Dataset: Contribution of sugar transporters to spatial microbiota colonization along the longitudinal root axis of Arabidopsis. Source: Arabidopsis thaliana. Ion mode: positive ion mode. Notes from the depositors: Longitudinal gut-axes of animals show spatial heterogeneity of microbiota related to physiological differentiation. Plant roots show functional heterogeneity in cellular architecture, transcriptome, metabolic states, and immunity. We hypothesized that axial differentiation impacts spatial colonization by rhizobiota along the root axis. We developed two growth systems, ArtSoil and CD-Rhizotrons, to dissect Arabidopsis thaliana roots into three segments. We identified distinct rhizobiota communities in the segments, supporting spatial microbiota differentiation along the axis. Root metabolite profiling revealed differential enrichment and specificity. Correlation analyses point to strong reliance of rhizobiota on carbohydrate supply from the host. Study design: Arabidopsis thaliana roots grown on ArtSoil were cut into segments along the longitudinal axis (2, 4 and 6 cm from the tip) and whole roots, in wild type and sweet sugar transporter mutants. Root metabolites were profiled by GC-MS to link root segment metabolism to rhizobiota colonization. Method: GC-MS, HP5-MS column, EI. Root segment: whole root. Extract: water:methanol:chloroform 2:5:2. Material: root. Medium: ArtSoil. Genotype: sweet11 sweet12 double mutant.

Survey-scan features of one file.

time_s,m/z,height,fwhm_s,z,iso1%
795,329.1,1.4e4,1,-,-
795,301.1,1.1e4,2,1,34
795,101.0,1.0e4,2,-,-
795,200.0,1.0e4,1,-,-
795,221.1,9.6e3,2,1,23
795,245.1,8.9e3,2,-,-
795,116.0,8.8e3,2,-,-
795,172.0,7.9e3,2,-,-
795,306.1,7.6e3,2,-,-
795,305.1,7.1e3,2,-,-
795,434.2,6.7e3,2,1,38
795,346.2,6.6e3,2,-,-
795,333.1,6.5e3,2,-,-
795,175.1,5.9e3,3,-,-
795,330.1,5.8e3,1,-,-
795,422.2,5.8e3,2,-,-
795,260.1,5.5e3,1,-,-
795,154.0,5.4e3,2,-,-
795,89.0,4.7e3,3,-,-
795,288.1,4.7e3,2,-,-
795,102.1,4.6e3,2,-,-
795,187.1,4.5e3,2,-,-
795,145.1,4.4e3,2,-,-
795,84.0,4.2e3,2,-,-
795,135.0,4.2e3,3,-,-
795,140.0,4.0e3,2,-,-
795,215.0,4.0e3,2,-,-
795,347.2,3.9e3,1,-,-
795,201.0,3.8e3,2,-,-
795,163.0,3.5e3,2,-,-
795,159.0,3.3e3,2,-,-
795,423.2,3.0e3,2,-,-
795,151.0,2.9e3,2,-,-
795,142.0,2.9e3,3,-,-
795,271.2,2.6e3,2,-,-
795,256.0,2.4e3,2,-,-
795,144.0,2.4e3,2,-,-
795,170.0,2.2e3,2,-,-
795,248.0,2.1e3,2,-,-
795,232.0,2.0e3,2,-,-
795,240.0,2.0e3,2,-,-
795,239.0,2.0e3,2,-,-
795,276.1,2.0e3,1,-,-
795,83.0,1.9e3,3,-,-
795,98.0,1.9e3,2,-,-
795,261.0,1.8e3,1,-,-
795,348.1,1.5e3,1,1,37
796,334.1,3.2e3,2,1,27
796,99.0,2.4e3,2,-,-
796,272.1,1.8e3,2,-,-
796,141.0,1.8e3,2,-,-
796,289.1,1.8e3,1,-,-
796,171.0,7.1e3,2,-,-
796,185.0,2.0e3,4,-,-
796,88.0,1.8e3,3,-,-
796,176.0,1.6e3,3,-,-
797,174.1,9.5e3,2,-,-
798,257.1,3.3e3,2,1,25
802,271.2,2.4e3,2,1,32
803,295.0,3.2e3,2,1,26
803,351.1,2.6e3,1,1,25
804,305.1,1.6e3,1,-,-
805,205.1,4.3e3,2,1,21
805,101.0,3.8e3,2,-,-
805,118.0,3.6e3,3,-,-
806,116.0,1.0e4,2,-,-
806,161.1,4.7e3,2,1,19
806,88.0,2.0e3,3,-,-
809,259.1,6.4e3,2,1,27
809,349.2,5.6e3,2,1,31
810,187.0,1.9e3,3,-,-
810,171.0,1.4e4,2,1,19
810,186.0,5.9e3,2,-,-
811,307.1,8.7e3,2,1,28
811,394.2,8.6e3,2,1,43
811,319.1,7.6e3,2,1,32
811,305.1,3.8e3,2,-,-
811,306.1,2.5e3,2,-,-
811,277.1,2.3e3,2,-,-
811,103.0,1.5e4,3,1,14
811,117.0,9.5e3,5,-,-
811,189.0,7.2e3,2,-,-
811,393.2,2.9e3,2,-,-
811,511.2,2.4e3,2,1,48
811,322.1,1.7e3,3,-,-
811,266.0,2.1e3,1,-,-
812,446.1,2.6e3,2,-,-
812,285.0,1.7e3,2,1,30
812,315.1,9.0e3,2,1,28
812,211.0,5.4e3,3,-,-
812,256.0,4.0e3,2,-,-
812,328.1,2.8e3,2,-,-
812,341.0,2.7e3,4,-,-
812,314.0,1.8e3,2,-,-
812,225.0,1.7e3,2,-,-
812,370.1,6.6e3,2,1,30
812,445.1,6.4e3,2,1,38
812,387.1,3.6e3,2,1,41
812,373.1,2.5e3,2,1,31
812,241.0,2.4e3,4,-,-
812,389.1,1.6e3,2,1,33
813,154.1,6.5e3,2,-,-
813,87.0,2.9e3,4,-,-
813,160.0,2.3e3,2,-,-
813,329.1,2.2e3,3,-,-
813,212.0,1.8e3,3,-,-
813,188.1,1.5e4,2,-,-
813,146.1,1.0e4,1,-,-
813,272.1,1.0e4,2,-,-
813,83.1,8.3e3,2,-,-
813,140.0,8.0e3,2,-,-
813,172.0,6.7e3,2,-,-
813,112.1,6.4e3,2,-,-
813,173.1,6.4e3,2,-,-
813,213.0,3.6e3,2,-,-
813,85.0,3.6e3,3,-,-
813,70.0,3.5e3,3,-,-
813,167.0,3.4e3,2,-,-
813,90.0,2.6e3,2,-,-
813,162.0,2.2e3,2,-,-
814,132.0,1.4e4,2,-,-
814,72.1,1.2e4,3,-,-
814,216.1,1.2e4,2,-,-
814,228.1,1.0e4,2,-,-
814,244.1,1.0e4,2,-,-
814,101.0,8.8e3,4,-,-
814,344.2,8.7e3,2,-,-
814,231.1,8.3e3,2,-,-
814,258.1,7.7e3,2,-,-
814,113.0,7.2e3,2,-,-
814,84.0,7.2e3,2,-,-
814,302.1,6.9e3,2,-,-
814,144.1,6.3e3,2,-,-
814,61.0,4.9e3,2,1,11
814,86.0,4.4e3,3,-,-
814,174.0,4.1e3,2,-,-
814,202.1,4.0e3,2,-,-
814,303.1,3.6e3,2,-,-
814,98.0,3.5e3,2,-,-
814,183.0,3.4e3,2,-,-
814,153.0,3.2e3,2,-,-
814,118.0,3.2e3,4,-,-
814,200.0,3.1e3,2,-,-
814,141.0,2.9e3,3,-,-
814,214.0,2.8e3,2,-,-
814,99.0,2.8e3,3,-,-
814,346.1,2.2e3,3,-,-
814,175.0,2.2e3,7,-,-
814,239.0,1.6e3,3,-,-
814,201.0,1.6e3,3,-,-
814,82.0,1.6e3,2,-,-
814,240.0,1.5e3,2,-,-
814,291.1,6.8e3,2,-,-
814,221.1,5.6e3,5,-,-
814,102.0,4.5e3,3,-,-
814,150.0,4.0e3,3,-,-
814,190.1,2.7e3,2,-,-
814,89.0,2.6e3,5,-,-
814,255.0,2.4e3,3,-,-
814,185.0,2.4e3,3,-,-
814,187.1,1.8e3,2,-,-
814,176.0,1.7e3,2,-,-
814,135.0,3.7e3,5,-,-
814,119.0,3.1e3,3,-,-
814,215.0,2.6e3,3,-,-
814,136.0,1.8e3,2,-,-
814,222.0,1.7e3,2,-,-
814,345.1,4.0e3,3,-,-
814,317.1,3.0e3,2,-,-
814,163.0,2.7e3,3,-,-
814,151.0,1.7e3,5,-,-
814,143.0,5.6e3,3,-,-
814,318.1,2.8e3,2,-,-
814,271.1,2.2e3,2,-,-
814,81.0,1.8e3,3,-,-
815,169.0,5.8e3,2,-,-
815,331.1,3.0e3,3,-,-
815,177.0,1.9e3,3,-,-
815,253.0,1.9e3,2,-,-
815,309.1,9.1e3,2,1,31
817,277.1,2.0e3,2,-,-
817,333.1,3.9e3,2,1,32
817,307.1,3.4e3,3,-,-
817,292.1,1.5e4,2,1,31
819,152.0,3.0e3,2,-,-
821,201.1,3.6e3,2,1,22
821,221.0,4.6e3,2,-,-
821,251.0,2.3e3,2,-,-
821,295.1,1.2e4,2,1,27
821,317.1,4.1e3,2,-,-
821,247.1,4.4e3,2,1,23
822,299.0,2.4e3,3,-,-
822,305.1,1.7e3,3,-,-
822,189.0,2.9e3,3,-,-
822,258.1,1.6e3,2,-,-
822,292.1,6.7e3,2,1,33
822,257.1,5.3e3,2,-,-
822,188.0,4.2e3,2,-,-
822,307.1,1.7e3,2,1,31
822,333.1,1.9e3,3,-,-
824,174.0,1.7e3,3,-,-
825,293.1,1.9e3,2,-,-
825,276.0,1.6e3,3,-,-
825,277.0,1.6e3,4,-,-
827,97.0,3.0e3,3,-,-
827,83.0,2.7e3,2,-,-
828,96.0,2.6e3,2,-,-
828,82.0,2.2e3,2,-,-
828,204.0,2.8e3,2,-,-
828,118.0,4.8e3,2,-,-
828,280.1,3.1e3,2,-,-
828,281.0,1.9e3,3,-,-
828,309.1,2.4e3,2,-,-
829,121.0,2.2e3,3,-,-
829,120.0,2.2e3,3,-,-
829,214.0,2.8e3,3,-,-
830,89.0,2.2e3,8,-,-
830,156.0,1.9e3,3,-,-
831,244.1,8.6e3,2,1,29
831,129.0,3.2e3,3,-,-
831,219.0,1.7e3,3,-,-
831,346.1,1.6e3,2,1,32
831,334.2,1.5e4,2,1,31
831,128.1,8.2e3,2,-,-
831,258.1,4.3e3,2,1,30
831,172.1,3.4e3,2,-,-
831,276.0,1.6e3,4,1,32
831,302.1,2.7e3,4,-,-
831,218.1,2.2e3,3,-,-
831,392.1,4.7e3,3,1,38
832,204.1,1.0e4,2,-,-
832,205.0,2.9e3,3,-,-
833,208.0,1.6e3,3,-,-
833,221.1,1.5e4,2,1,26
833,207.0,8.4e3,3,-,-
833,281.0,7.7e3,2,1,30
833,358.0,1.7e3,2,-,-
833,341.0,9.9e3,2,1,35
833,401.0,4.8e3,2,1,40
833,266.9,3.5e3,2,1,27
833,324.9,2.8e3,2,1,29
833,295.0,2.6e3,2,-,-
833,475.0,2.0e3,2,-,-
833,403.0,1.6e3,2,-,-
834,459.0,2.0e3,2,-,-
835,315.0,2.3e3,2,-,-
835,387.0,1.6e3,3,-,-
835,299.0,4.3e3,2,1,26
835,227.0,2.4e3,2,1,26
836,246.0,1.8e3,2,-,-
837,199.1,3.6e3,4,-,-
837,370.0,1.9e3,2,-,-
837,193.0,3.9e3,2,1,22
837,370.1,2.0e3,2,1,39
838,174.1,3.2e3,2,-,-
838,142.1,6.1e3,3,-,-
838,218.0,3.3e3,4,-,-
839,217.1,1.0e4,4,-,-
839,281.0,2.6e3,2,-,-
840,157.1,5.8e3,2,1,17
840,256.1,3.5e3,2,-,-
840,117.0,7.9e3,3,-,-
840,292.1,4.2e3,2,-,-
840,244.0,1.6e3,3,-,-
840,293.1,1.5e3,2,-,-
840,133.0,1.3e4,3,-,-
840,333.1,7.7e3,2,1,30
840,189.0,3.1e3,4,-,-
840,171.0,2.9e3,2,-,-
840,245.1,2.6e3,3,-,-
840,129.0,9.8e3,2,-,-
840,231.1,8.0e3,2,1,24
840,285.0,5.8e3,2,1,24
840,229.1,4.4e3,2,-,-
840,150.0,3.2e3,3,-,-
840,116.0,2.6e3,3,-,-
840,141.0,2.2e3,2,-,-
841,257.0,1.4e4,2,1,28
841,305.1,1.3e4,2,1,33
841,183.0,1.3e4,2,-,-
841,221.1,1.1e4,3,1,25
841,67.0,5.8e3,2,-,-
841,143.0,5.3e3,3,-,-
841,303.1,3.9e3,2,1,34
841,215.0,3.8e3,2,-,-
841,301.0,3.8e3,2,-,-
841,219.0,2.7e3,4,-,-
841,163.0,2.1e3,2,-,-
841,320.1,1.9e3,2,-,-
841,201.0,1.8e3,2,-,-
841,173.0,1.6e3,3,-,-
841,115.0,4.7e3,3,-,-
841,185.0,4.5e3,2,-,-
841,319.1,4.1e3,2,-,-
841,190.0,2.3e3,3,-,-
841,99.0,2.0e3,3,-,-
841,291.1,2.0e3,2,-,-
841,331.1,1.9e3,2,-,-
841,111.0,1.8e3,3,-,-
845,201.1,2.4e3,3,-,-
845,161.0,1.5e3,2,-,-
845,132.0,9.8e3,2,-,-
845,258.2,9.3e3,2,1,28
845,116.0,2.5e3,3,-,-
845,160.0,2.4e3,2,-,-
845,257.1,1.9e3,2,-,-
845,129.0,7.9e3,2,-,-
845,145.0,5.2e3,2,-,-
845,204.0,3.0e3,4,-,-
845,95.0,1.5e3,3,-,-
846,98.0,1.5e3,4,-,-
846,217.1,8.8e3,3,-,-
846,218.1,3.8e3,3,-,-
846,189.0,2.3e3,5,-,-
846,194.0,2.4e3,2,-,-
846,179.0,2.0e3,2,-,-
847,118.0,8.7e3,3,-,-
847,209.1,7.1e3,2,-,-
847,224.1,6.2e3,2,1,21
847,119.0,2.8e3,4,-,-
847,231.0,1.8e3,3,-,-
847,193.0,1.7e3,3,-,-
847,219.0,2.3e3,4,-,-
847,254.1,4.5e3,2,1,27
847,210.1,2.4e3,2,-,-
847,333.1,4.7e3,2,1,33
847,305.1,1.9e3,3,1,32
847,292.1,5.1e3,2,1,32
849,146.1,3.3e3,2,-,-
852,174.1,7.4e3,2,-,-
852,200.0,2.1e3,2,-,-
853,254.2,1.0e4,2,1,27
857,146.1,5.1e3,5,-,-
857,232.0,2.1e3,2,-,-
857,104.0,1.8e3,5,-,-
857,99.0,1.7e3,3,-,-
857,83.0,1.6e3,9,-,-
857,129.0,1.4e4,2,-,-
857,217.1,1.1e4,4,-,-
857,231.1,6.5e3,2,-,-
857,205.1,5.0e3,2,-,-
857,191.0,4.8e3,3,-,-
857,218.0,3.9e3,3,-,-
857,176.0,3.6e3,2,-,-
857,200.0,3.0e3,2,-,-
857,113.0,2.2e3,3,-,-
857,190.0,1.9e3,3,-,-
857,230.0,1.8e3,2,-,-
857,186.0,1.7e3,2,-,-
857,117.0,9.1e3,3,-,-
857,89.0,6.9e3,2,-,-
857,143.0,5.8e3,3,-,-
857,101.0,4.8e3,3,-,-
857,204.1,4.8e3,3,-,-
857,189.0,4.8e3,2,-,-
857,172.1,4.0e3,2,-,-
857,116.0,4.0e3,3,-,-
857,156.0,2.9e3,2,-,-
857,258.0,2.5e3,2,-,-
857,163.0,2.2e3,3,-,-
857,288.0,2.1e3,2,-,-
857,244.0,2.0e3,4,-,-
857,261.1,2.0e3,2,-,-
857,145.0,1.8e3,3,-,-
857,319.1,1.8e3,6,-,-
857,332.0,1.6e3,2,-,-
857,216.0,1.6e3,3,-,-
857,103.0,1.1e4,3,-,-
857,246.1,9.3e3,6,-,-
857,247.1,4.5e3,6,-,-
857,214.0,2.5e3,2,-,-
857,215.0,2.3e3,2,-,-
857,257.0,2.0e3,6,-,-
857,203.0,1.7e3,4,-,-
858,264.0,2.2e3,2,-,-
858,106.0,1.8e3,70,-,-
860,210.9,1.9e3,2,1,25
861,335.1,4.3e3,4,1,33
861,243.0,2.4e3,7,-,-
861,347.1,1.7e3,3,-,-
862,264.1,1.2e4,2,1,26
862,279.1,3.2e3,2,1,30
862,192.0,1.6e3,3,-,-
863,281.0,1.3e4,2,1,32
863,400.9,2.1e3,1,1,34
863,159.0,1.7e3,2,-,-
863,326.9,1.6e3,2,1,36
863,207.0,1.4e4,2,1,23
863,369.1,7.3e3,2,1,34
863,175.0,3.9e3,2,-,-
863,355.1,3.8e3,1,1,34
863,219.0,3.2e3,2,-,-
863,341.0,2.7e3,2,1,37
863,270.0,1.7e3,2,-,-
864,242.0,3.3e3,2,-,-
864,267.0,2.2e3,2,-,-
864,271.0,2.1e3,2,-,-
864,345.1,1.7e3,3,-,-
866,228.1,7.1e3,2,1,19
866,213.0,2.9e3,2,-,-
